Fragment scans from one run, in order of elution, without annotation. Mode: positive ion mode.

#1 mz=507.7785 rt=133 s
217.120 999
314.170 496
345.170 383
266.127 347
363.179 289
474.209 278
346.158 230
110.073 215
237.117 209
70.066 207
213.124 206
191.083 193
235.119 181
208.112 159

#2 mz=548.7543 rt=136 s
244.127 999
211.142 234
183.150 163
229.149 136
86.096 106
70.065 105
203.092 103
187.104 90
484.171 83
227.105 80
147.079 78
84.044 75
265.119 75
130.052 70

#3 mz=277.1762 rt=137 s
183.149 999
211.144 613
70.068 609
147.078 496
86.098 384
169.132 351
227.100 312
130.049 262
184.155 232
244.133 219
167.157 182
212.148 167
264.200 154
101.072 145

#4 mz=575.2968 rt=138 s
217.128 999
428.210 911
331.160 822
245.129 634
575.302 486
226.118 310
198.121 304
429.212 265
447.259 259
120.086 250
314.164 227
332.160 221
234.104 212
216.100 183

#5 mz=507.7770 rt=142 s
266.126 999
217.120 486
346.153 483
314.171 400
473.213 310
229.154 256
223.129 243
208.106 236
286.145 233
205.103 223
245.096 220
191.077 213
391.177 210
363.181 200

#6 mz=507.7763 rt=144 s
217.120 999
314.172 287
363.175 257
191.081 233
70.067 219
346.151 205
267.118 177
266.124 175
474.204 168
345.166 149
227.109 138
249.096 135
473.224 135
327.177 131

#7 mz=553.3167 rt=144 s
230.111 999
229.155 729
212.104 542
245.113 379
329.176 344
244.134 321
213.088 301
325.182 287
211.146 270
309.144 270
70.067 258
184.105 230
183.149 224
326.175 224

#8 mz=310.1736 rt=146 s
244.166 999
120.081 747
217.133 489
147.111 480
84.079 421
130.086 390
70.067 350
104.058 213
209.127 207
226.159 186
301.181 132
300.170 122
181.093 120
218.138 120

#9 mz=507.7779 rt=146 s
217.121 999
363.180 547
266.124 512
314.172 508
70.068 435
474.200 365
346.146 343
181.101 315
159.090 287
345.163 273
208.111 249
116.071 238
227.113 224
155.088 210

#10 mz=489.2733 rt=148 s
233.129 999
211.145 981
261.125 779
183.148 578
136.076 421
70.066 381
279.137 320
263.136 300
376.176 257
280.135 237
262.125 222
245.130 214
116.072 184
234.128 131

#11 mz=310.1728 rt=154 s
244.166 999
147.113 320
121.083 239
120.085 216
84.079 212
227.138 177
70.067 154
244.261 147
302.188 135
231.104 127
245.177 123
130.066 120
202.088 112
91.056 104

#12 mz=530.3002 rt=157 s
229.157 999
155.083 297
217.134 185
245.127 170
70.066 154
127.086 145
118.051 96
426.494 96
302.141 92
376.253 80
399.205 80
133.084 78
286.174 78
301.147 76

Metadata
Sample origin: Pseudomonas aeruginosa
MS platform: microTOF LC
Preparation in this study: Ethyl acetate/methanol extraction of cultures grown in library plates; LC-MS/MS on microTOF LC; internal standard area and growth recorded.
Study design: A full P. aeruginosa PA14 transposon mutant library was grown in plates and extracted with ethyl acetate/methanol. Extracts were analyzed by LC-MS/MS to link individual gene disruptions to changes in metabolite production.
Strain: PA14
Extract: ethyl acetate/methanol
Genotype: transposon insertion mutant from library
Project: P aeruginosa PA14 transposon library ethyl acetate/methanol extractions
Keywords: proteomics
Repository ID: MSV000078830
